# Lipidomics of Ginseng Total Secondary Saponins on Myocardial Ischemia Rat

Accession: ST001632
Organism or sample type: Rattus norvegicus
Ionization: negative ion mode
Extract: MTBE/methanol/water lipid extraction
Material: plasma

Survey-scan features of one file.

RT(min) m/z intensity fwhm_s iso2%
12.61 871.584 2.4e4 7 -
12.63 854.591 4.4e6 6 14
12.63 427.296 1.3e5 6 -
12.63 844.564 4.9e4 6 22
12.63 427.301 3.8e4 6 -
12.63 794.572 1.9e4 8 -
12.63 804.535 8.5e3 5 -
12.63 854.797 8.4e3 5 -
12.64 827.630 9.5e3 7 -
12.64 744.556 9.0e3 6 -
12.64 854.806 8.2e3 5 -
12.66 892.609 7.5e3 11 -
12.68 853.645 2.4e4 11 -
12.69 830.591 3.2e6 7 10
12.69 415.296 9.1e4 7 -
12.69 415.301 2.8e4 6 -
12.69 770.571 2.5e4 6 -
12.69 831.633 9.6e3 7 -
12.71 820.564 4.2e4 7 30
12.71 832.577 1.2e4 7 -
12.73 766.540 6.8e4 6 12
12.73 898.580 6.8e4 8 14
12.74 880.608 1.4e5 5 -
12.76 774.545 3.5e4 5 -
12.76 847.583 3.5e4 11 12
12.76 792.577 1.5e4 6 -
12.76 716.524 1.1e4 5 -
12.78 742.540 7.1e4 5 10
12.78 764.582 6.1e4 5 9
12.78 428.304 3.7e4 8 -
12.78 762.567 2.3e4 4 -
12.78 789.614 8.6e3 4 -
12.79 856.607 1.2e6 8 13
12.79 868.608 1.7e5 5 12
12.79 818.593 3.7e4 6 13
12.79 838.597 3.1e4 6 -
12.79 788.583 1.0e4 5 29
12.81 846.580 3.4e4 10 -
12.81 841.645 2.2e4 6 -
12.81 866.629 1.5e4 8 16
12.81 889.583 1.5e4 12 -
12.81 906.624 1.2e4 8 -
12.81 428.309 1.1e4 8 -
12.83 844.608 1.5e5 7 14
12.83 790.598 8.3e4 6 10
12.83 840.614 5.5e4 6 16
12.83 924.597 4.6e4 9 18
12.83 873.599 2.3e4 8 -
12.83 858.585 8.4e3 7 -
12.83 848.574 7.4e3 8 -
12.85 882.623 2.4e5 5 12
12.85 802.562 1.8e4 33 -
12.85 912.596 1.5e4 6 -
12.85 872.596 8.8e3 6 -
12.85 441.312 8.0e3 4 -
12.86 776.561 2.9e4 7 -
12.86 950.612 1.2e4 5 -
12.86 850.561 7.5e3 11 -
12.86 892.645 7.3e3 4 -
12.88 870.625 2.0e4 6 -
12.88 816.614 2.0e4 6 -
12.88 778.578 7.7e3 5 -
12.90 806.592 5.6e5 5 10
12.90 750.546 1.0e5 5 10
12.90 874.580 3.1e4 5 -
12.90 403.296 1.6e4 4 -
12.90 796.564 1.5e4 5 -
12.90 818.533 8.5e3 4 -
12.92 700.530 1.4e4 5 -
12.92 752.562 1.1e4 16 -
12.92 891.598 9.0e3 5 -
12.94 803.629 8.8e4 6 9
12.94 900.595 7.3e4 7 14
12.94 822.580 4.5e4 6 22
12.94 908.640 1.3e4 7 -
12.94 871.615 1.0e4 8 -
12.94 890.567 8.3e3 9 37
12.95 832.607 1.6e6 6 11
12.95 416.304 5.4e4 6 -
12.95 833.589 1.7e4 5 -
12.95 772.587 1.3e4 7 -
12.95 416.309 1.3e4 5 -
12.95 916.569 8.6e3 6 -
12.95 414.822 7.9e3 8 -
12.97 849.598 2.6e4 8 12
12.97 877.216 2.5e4 5 53
12.97 726.545 2.2e4 6 29
12.97 848.596 7.7e3 7 -
12.99 855.659 1.7e6 5 12
12.99 829.645 2.8e5 7 14
12.99 858.623 2.4e5 6 14
12.99 923.648 6.7e4 7 15
12.99 427.830 5.3e4 6 -
12.99 845.632 5.0e4 6 17
12.99 795.639 1.6e4 7 -
12.99 427.835 1.4e4 6 -
12.99 926.612 1.0e4 9 -
12.99 939.623 8.3e3 5 -
12.99 848.631 7.7e3 11 -
12.99 429.311 7.3e3 6 -
13.00 872.651 2.9e4 7 -
13.00 897.632 2.3e4 9 15
13.00 991.636 7.8e3 5 -
13.02 884.640 2.1e4 10 18
13.02 819.616 1.1e4 9 -
13.02 913.620 7.8e3 8 -
13.06 744.556 1.6e4 5 -
13.06 820.608 1.5e4 5 18
13.07 910.656 1.5e4 5 -
13.07 885.551 1.2e4 18 -
13.09 826.559 6.0e4 25 26
13.09 846.623 3.8e4 7 -
13.09 853.578 2.0e4 19 -
13.11 875.687 4.5e4 4 13
13.11 778.577 3.9e4 5 -
13.11 792.614 1.2e4 5 -
13.11 804.592 1.2e4 10 -
13.11 803.565 9.3e3 16 -
13.11 866.629 9.1e3 7 -
13.13 817.645 5.4e4 5 13
13.13 894.660 1.1e4 5 -
13.13 885.631 8.8e3 5 -
13.15 869.677 2.7e4 5 -
13.15 868.645 2.4e4 7 -
13.15 920.677 1.3e4 5 -
13.15 872.639 8.5e3 7 -
13.15 781.596 8.4e3 10 -
13.17 843.660 5.1e5 7 12
13.17 911.648 6.0e4 7 11
13.17 833.632 4.1e4 7 -
13.17 860.651 2.8e4 5 18
13.17 421.830 1.8e4 7 -
13.17 901.619 1.3e4 7 -
13.17 783.640 9.0e3 7 -
13.17 979.637 7.9e3 7 -
13.20 872.685 1.5e4 4 -
13.20 806.608 8.8e3 5 -
13.22 834.624 2.0e5 4 14
13.22 860.639 6.5e4 5 13
13.22 902.611 2.1e4 4 16
13.22 851.614 1.3e4 4 -
13.24 910.656 1.6e4 5 -
13.24 936.671 1.6e4 6 -
13.24 780.593 1.5e4 5 -
13.24 728.561 1.3e4 5 -
13.26 915.636 2.0e4 12 -
13.27 925.664 1.5e5 11 15
13.27 874.666 6.0e4 11 13
13.27 858.646 1.5e4 7 -
13.27 941.637 1.5e4 12 -
13.27 896.687 1.4e4 10 -
13.27 870.670 9.5e3 8 -
13.29 857.675 3.9e6 7 14
13.29 428.838 1.1e5 7 -
13.29 847.647 9.1e4 11 27
13.29 428.843 3.2e4 7 -
13.29 754.577 1.2e4 7 -
13.29 858.717 1.2e4 7 -
13.31 831.660 6.5e5 4 13
13.31 797.655 3.4e4 8 13
13.31 415.830 1.9e4 4 -
13.31 771.639 1.6e4 7 -
13.32 899.648 4.6e4 8 13
13.32 886.655 2.2e4 8 -
13.32 857.748 1.5e4 8 -
13.32 821.632 1.4e4 10 34
13.32 912.671 1.2e4 6 -
13.32 756.592 1.0e4 4 -
13.32 897.691 7.7e3 9 -
13.32 677.498 7.2e3 9 -
13.34 883.692 2.1e4 6 -
13.36 951.235 5.1e4 5 52
13.36 916.639 1.2e4 11 -
13.37 854.673 2.9e4 7 22
13.37 690.605 1.9e4 5 -
13.37 993.652 1.1e4 12 -
13.39 828.658 2.0e4 5 -
13.41 859.695 3.6e4 5 19
13.41 854.577 7.4e3 18 -
13.43 833.679 1.0e4 4 -
13.43 806.608 9.5e3 5 -
13.45 877.702 1.7e4 5 -
13.45 896.674 8.1e3 5 -
13.46 714.478 4.6e4 71 -
13.46 715.471 3.7e4 72 -
13.46 785.655 2.7e4 6 12
13.46 939.678 1.2e4 9 29
13.46 808.623 1.2e4 5 -
13.48 845.675 1.5e6 6 12
13.48 871.691 1.4e5 9 14
13.48 913.663 1.3e5 7 15
13.48 835.647 6.2e4 9 32
13.48 862.666 5.6e4 7 17
13.48 422.838 4.5e4 6 -
13.48 929.637 1.5e4 7 -
13.48 981.651 1.4e4 7 -
13.48 422.843 1.3e4 6 -
13.48 884.686 1.2e4 7 -
13.48 900.670 1.1e4 6 -
13.50 903.634 2.5e4 7 25
